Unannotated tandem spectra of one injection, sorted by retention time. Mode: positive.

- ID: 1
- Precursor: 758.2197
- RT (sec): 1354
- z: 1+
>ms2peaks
147.0655;23.8
149.0447;47.5
167.0554;4.5
184.0735;6.9
207.0321;13.1
221.0841;44.4
223.0631;3.5
225.0427;19.1
239.0948;10.2
266.9985;6.4
281.0509;100.0
285.0093;7.8
299.0612;51.0
326.9656;12.5
341.0174;69.7
344.9758;10.2
355.0694;39.9
359.0282;38.9
400.9842;4.7
415.0362;51.6
429.0883;16.3
475.0028;7.0
503.1068;4.2

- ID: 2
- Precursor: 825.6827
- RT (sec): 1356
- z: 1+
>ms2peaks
184.0317;100.0
765.5753;9.2
766.5783;19.2
807.6773;16.6

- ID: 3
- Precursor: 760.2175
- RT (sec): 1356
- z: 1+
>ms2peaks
147.0655;24.2
149.0448;49.1
184.0732;100.0
207.0322;10.4
221.0841;41.9
222.0845;8.7
223.0799;9.8
225.0428;16.1
239.0949;7.1
281.0510;77.2
282.0511;23.0
283.0483;31.4
299.0618;34.4
300.0615;12.0
301.0593;17.9
341.0177;39.0
342.0177;21.8
343.0151;32.6
355.0705;20.2
356.0702;10.4
357.0674;19.1
359.0277;19.1
360.0292;10.9
361.0265;16.3
415.0361;22.7
416.0368;14.9
417.0342;29.2
431.0862;9.9

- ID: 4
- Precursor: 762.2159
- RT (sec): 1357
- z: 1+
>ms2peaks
146.9816;16.9
147.0652;3.5
149.0446;6.5
184.0731;43.1
185.0767;5.5
221.0846;4.1
223.0805;3.4
281.0504;5.9
282.0524;4.7
283.0481;7.6
301.0592;3.3
343.0152;6.6
357.0670;3.1
417.0343;4.1
598.5924;4.2
638.5845;100.0

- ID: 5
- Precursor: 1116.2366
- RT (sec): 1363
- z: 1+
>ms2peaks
149.0442;8.5
221.0836;8.2
225.0430;3.9
237.0787;3.3
250.2524;13.1
262.2524;100.0
264.2680;40.7
280.2635;14.5
282.2794;5.1
368.3828;3.0
400.9835;3.2
460.9480;4.4
534.9694;3.6
594.9368;3.1
612.6138;5.6
614.6239;11.3
630.6160;13.4
668.9480;4.6
728.9204;3.8

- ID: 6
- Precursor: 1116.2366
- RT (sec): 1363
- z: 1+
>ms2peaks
262.2006;37.6
264.3087;12.5
355.1074;9.3
368.4208;5.0
576.9869;4.1
612.5302;82.2
614.6373;14.1
630.5838;100.0
792.6433;18.3
831.1028;3.2
890.9751;6.4
904.9625;23.1
954.5765;49.9
955.5374;3.5
978.9929;16.7
992.9501;82.0
993.6416;4.0
1009.0286;27.1
1027.8868;3.0
1067.0160;48.4
1081.0386;18.1
1083.1876;9.1
1098.1670;4.3
1099.1650;17.3

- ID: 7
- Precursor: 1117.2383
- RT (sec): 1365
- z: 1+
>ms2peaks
263.2234;18.1
264.2869;15.6
612.5646;17.8
613.6946;40.7
614.7817;13.3
615.6332;12.5
630.4962;22.5
631.6919;73.9
632.6526;16.7
793.1260;17.9
793.7524;15.5
794.8784;16.3
893.0573;8.3
906.2670;7.2
907.0684;13.7
955.7349;28.1
956.8895;11.1
981.0660;15.3
994.0333;17.5
995.0498;100.0
1010.2458;29.7
1011.1477;31.2
1068.2695;10.5
1069.2467;71.6
1069.9242;9.3
1083.2344;9.2
1099.9937;10.4
1101.0958;27.4

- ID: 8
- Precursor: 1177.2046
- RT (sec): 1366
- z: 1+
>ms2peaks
394.4346;17.5
536.8616;8.2
588.4449;12.7
602.7240;7.7
680.5430;17.9
777.9739;80.5
812.2497;14.9
846.9631;21.4
861.7330;31.7
866.5636;53.4
965.8922;8.8
966.9775;55.7
967.6143;10.7
1040.9264;89.5
1041.5870;11.5
1054.9789;48.1
1088.7242;30.7
1089.9030;17.4
1118.7465;17.0
1121.5906;9.5
1128.9517;53.4
1142.4918;22.7
1143.3075;14.4
1160.9866;100.0

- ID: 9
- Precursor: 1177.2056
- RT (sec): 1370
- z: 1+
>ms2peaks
550.4099;20.7
577.4844;19.9
578.4952;22.2
731.2888;29.4
850.5405;47.0
870.8120;29.4
899.7678;26.3
952.9800;34.1
1069.2822;33.4
1079.7996;40.0
1091.6512;11.0
1118.1165;100.0
1158.2100;37.1
1158.8995;11.7
1159.7559;13.0

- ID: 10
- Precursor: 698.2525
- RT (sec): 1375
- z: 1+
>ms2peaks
147.0654;22.4
149.0447;39.9
167.0552;3.5
207.0321;31.8
209.0114;4.1
221.0841;100.0
225.0426;50.0
239.0947;21.3
281.0508;40.6
295.1028;21.2
299.0612;20.8
355.0693;8.6
369.1213;6.3

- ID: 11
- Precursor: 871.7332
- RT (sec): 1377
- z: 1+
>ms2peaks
227.2107;10.9
268.1977;5.1
521.2890;7.3
596.9591;3.6
602.4344;7.9
688.5705;40.8
689.6472;11.4
709.6393;4.8
747.5381;6.3
788.6326;3.4
800.6043;4.7
812.5855;18.5
813.5264;100.0
825.5017;5.3
829.2352;8.0
835.3735;8.0
836.7732;3.2
853.5593;14.6

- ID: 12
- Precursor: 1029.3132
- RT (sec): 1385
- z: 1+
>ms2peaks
163.0605;3.6
207.0684;3.5
223.0631;3.6
237.0790;100.0
238.0795;33.2
239.0755;24.8
240.0766;5.0
311.0978;4.0
312.0965;3.4

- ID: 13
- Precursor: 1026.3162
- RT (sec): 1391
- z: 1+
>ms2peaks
236.9890;12.1
238.0860;3.5
756.1846;5.4
976.9935;10.7
978.1109;100.0

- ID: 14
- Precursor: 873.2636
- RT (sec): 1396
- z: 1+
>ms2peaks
268.1848;3.5
308.0069;22.9
311.2761;5.2
361.3703;6.1
513.2858;5.0
538.2029;3.8
564.5111;4.6
600.6800;12.7
630.5738;8.2
680.9611;4.5
687.4029;16.0
690.5421;4.2
710.5164;5.6
711.5717;10.3
767.5118;4.6
785.8160;12.8
793.7290;3.1
812.9001;10.8
813.5557;100.0
814.4949;76.7
835.7819;9.5
836.9451;8.6
854.6992;4.1
855.4108;21.6

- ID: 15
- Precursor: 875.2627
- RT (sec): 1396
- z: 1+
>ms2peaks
184.0827;10.2
355.1035;5.9
550.5356;16.0
553.6013;9.9
598.4007;8.3
669.7598;6.7
692.6713;15.6
697.3633;8.6
815.6213;100.0
816.6269;85.8
817.7104;4.3
823.3664;3.6
835.6344;10.6
836.6348;16.0
837.6697;4.9
840.5798;4.8
850.5374;4.1
857.9304;15.3
865.7019;19.2
866.5065;7.5

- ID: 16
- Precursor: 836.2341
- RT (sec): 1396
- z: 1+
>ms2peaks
146.9815;11.9
147.0655;3.3
149.0445;6.9
221.0841;7.7
222.0850;3.2
223.0805;4.7
281.0511;6.5
282.0506;3.8
283.0478;5.6
343.0149;4.2
355.0690;8.4
356.0698;6.2
357.0672;13.9
358.0679;4.8
359.0631;3.8
417.0338;3.7
652.5989;100.0
653.6041;19.9
776.5914;41.4
777.5950;8.2

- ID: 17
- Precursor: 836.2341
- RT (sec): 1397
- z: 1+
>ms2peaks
281.0665;5.2
282.0113;3.0
283.0033;5.2
355.0222;12.1
356.0182;11.6
357.0059;25.0
358.0175;8.6
359.0469;6.9
431.0191;3.8
505.1488;3.7
652.6079;5.9
653.5353;3.5
776.5441;100.0
777.5254;41.4

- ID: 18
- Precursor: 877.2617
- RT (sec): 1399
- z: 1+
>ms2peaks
184.1573;100.0
185.1759;27.2
273.0248;13.9
431.0840;9.3
528.2706;13.0
529.4067;19.1
531.3431;8.4
552.3006;16.8
555.2749;8.2
573.4962;31.8
603.5070;12.4
637.2913;14.7
638.4221;11.2
640.4465;9.0
641.4136;17.4
694.3324;9.7
706.5423;18.7
750.7041;13.4
796.3763;31.8
810.7080;9.1
816.5383;22.5
817.4530;63.4
818.5921;21.2
825.6641;13.0
831.5599;10.2
837.6261;8.9
840.4785;10.5
841.4459;7.8

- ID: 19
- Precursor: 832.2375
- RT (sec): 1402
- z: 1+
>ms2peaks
147.0654;12.8
149.0447;26.2
207.0320;8.6
221.0841;49.3
225.0427;12.8
239.0948;11.2
266.9988;12.4
281.0508;52.0
285.0094;15.4
299.0612;25.5
326.9652;7.6
341.0173;27.1
344.9759;6.1
355.0693;100.0
359.0280;12.6
400.9839;13.6
415.0359;24.5
429.0879;6.2

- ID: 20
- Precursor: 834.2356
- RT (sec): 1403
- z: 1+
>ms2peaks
147.0655;23.3
149.0447;48.4
184.0729;10.7
207.0316;12.6
221.0838;70.2
222.0842;18.6
223.0803;20.4
225.0421;17.4
239.0948;20.8
266.9987;14.9
281.0507;62.8
282.0520;23.7
283.0482;20.1
285.0095;16.0
299.0618;28.2
300.0622;8.9
301.0571;9.9
341.0168;27.6
342.0179;12.5
343.0146;19.4
355.0689;100.0
356.0697;46.6
357.0670;76.2
359.0282;15.0
400.9843;10.6
402.9817;10.7
415.0363;19.2
417.0334;19.1

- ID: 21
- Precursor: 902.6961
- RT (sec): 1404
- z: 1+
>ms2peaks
183.9799;100.0
592.4443;4.9
719.5982;3.7
841.6887;3.7
842.5764;42.7
843.5489;21.0
884.6031;10.4

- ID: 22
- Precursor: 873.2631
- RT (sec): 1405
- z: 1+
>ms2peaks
268.0929;9.2
326.1876;7.3
431.4522;5.7
450.1675;3.7
509.2442;3.7
532.3202;3.7
547.5331;4.3
575.3273;3.3
576.6969;3.8
597.4086;4.0
710.5651;8.5
711.8459;11.9
746.4495;5.3
748.5990;5.4
778.8762;3.4
801.5488;15.9
812.6116;71.6
813.5489;100.0
814.6021;26.7
815.7388;8.7
826.7059;16.0
827.7126;9.6
834.6787;8.2
835.5493;6.3
844.7972;5.7
852.5301;4.4
854.7703;17.3
856.5895;13.3

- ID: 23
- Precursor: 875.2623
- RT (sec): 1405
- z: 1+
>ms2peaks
528.3701;4.6
542.3163;3.7
750.6379;3.1
815.5176;100.0
816.5453;65.8

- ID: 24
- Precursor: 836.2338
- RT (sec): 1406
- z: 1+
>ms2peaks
146.9815;12.7
149.0446;3.6
184.0730;14.8
221.0839;5.2
281.0490;4.0
283.0472;3.5
355.0698;4.8
356.0689;5.8
357.0666;9.8
358.0687;3.7
652.5989;100.0
653.6042;30.6
776.5917;38.9
777.5956;13.0

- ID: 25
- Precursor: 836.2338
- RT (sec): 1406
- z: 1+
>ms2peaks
283.0329;3.3
355.0695;4.7
356.0585;5.6
357.0629;10.5
358.0639;4.1
652.6511;5.9
653.6706;4.5
776.5917;100.0
777.5784;52.5

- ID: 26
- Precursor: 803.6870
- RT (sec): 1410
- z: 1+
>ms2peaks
184.0453;100.0
185.0045;20.4
186.0179;3.5
784.6561;12.0
785.6693;7.4

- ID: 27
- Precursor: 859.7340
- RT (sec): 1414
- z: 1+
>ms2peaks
183.9771;41.7
385.2922;8.9
386.2205;14.6
474.3303;100.0
475.4080;99.3
517.5306;4.6
541.4734;5.9
572.4014;7.2
575.5104;4.7
585.4323;8.3
586.4231;7.5
600.8780;7.8
603.4194;6.1
618.4116;7.2
718.6276;5.3
764.7075;5.9
781.6986;6.6
794.3454;4.0
799.6121;16.5
800.5917;23.4
801.6185;15.1
817.3455;10.6
823.6215;19.6
824.6277;6.8
829.8290;37.1
830.8909;10.1
841.6329;85.2
842.6022;20.1

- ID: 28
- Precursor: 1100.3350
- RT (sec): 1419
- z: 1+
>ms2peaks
236.9678;11.0
607.0927;3.1
755.0411;3.9
829.0347;9.3
1050.4827;25.4
1051.1541;100.0

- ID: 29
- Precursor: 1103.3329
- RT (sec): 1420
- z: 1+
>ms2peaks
163.0600;6.4
207.0682;6.0
223.0632;5.3
225.0431;3.1
237.0789;100.0
238.0796;34.6
239.0751;18.5
240.0774;3.6
311.0980;5.2

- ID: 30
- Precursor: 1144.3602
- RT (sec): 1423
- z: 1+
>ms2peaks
330.9863;16.5
510.1836;17.2
551.1719;16.1
658.5326;22.2
686.2682;19.1
728.4691;53.7
809.2363;20.8
810.4552;38.9
823.4899;32.6
825.5657;22.4
831.7136;42.2
844.3477;27.5
884.4604;19.3
890.1964;31.6
1010.5643;17.1
1029.2965;22.6
1038.6217;34.0
1041.3761;22.2
1055.7076;17.9
1059.7224;58.8
1066.7177;18.8
1070.5343;33.2
1073.1155;72.6
1084.5031;21.6
1086.7980;100.0
1093.6078;27.1
1112.6272;18.6
1125.4016;25.8

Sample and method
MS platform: LTQ Velos ETD
Method: LC-MS/MS lipidomics positive mode
Run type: pooled QC
Data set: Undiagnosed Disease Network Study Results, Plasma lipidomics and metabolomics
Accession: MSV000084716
